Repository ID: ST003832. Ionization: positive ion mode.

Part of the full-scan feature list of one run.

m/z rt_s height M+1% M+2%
628.169 233 6.1e4 - -
142.050 233 4.7e4 - -
180.093 235 3.2e5 - -
180.150 235 1.9e5 - -
356.135 235 1.9e5 - -
420.094 235 1.6e5 - -
287.087 235 1.3e5 - -
206.083 235 1.1e5 - -
84.044 235 7.2e4 - -
200.119 235 6.0e4 - -
189.059 235 5.8e4 - -
514.138 235 5.2e4 - -
458.119 236 1.9e5 - -
461.358 236 7.5e4 - -
384.130 236 6.1e4 - -
592.116 236 5.2e4 - -
180.024 238 1.5e5 - -
457.098 238 7.3e4 - -
590.173 238 7.2e4 - -
488.105 238 6.9e4 - -
491.150 238 6.0e4 - -
86.060 238 5.5e4 - -
262.092 238 4.9e4 - -
633.187 238 4.9e4 - -
386.074 239 2.4e5 - -
144.079 239 1.1e5 - -
143.088 239 9.3e4 - -
180.066 239 8.7e4 - -
126.074 239 6.9e4 - -
266.087 239 6.8e4 - -
468.151 239 6.4e4 - -
492.100 241 3.1e5 - -
504.173 241 1.1e5 - -
394.115 241 6.9e4 - -
370.134 241 5.3e4 - -
205.086 241 4.8e4 - -
203.055 242 2.7e5 - -
403.044 242 1.1e5 - -
496.128 242 7.7e4 - -
147.077 242 6.7e4 - -
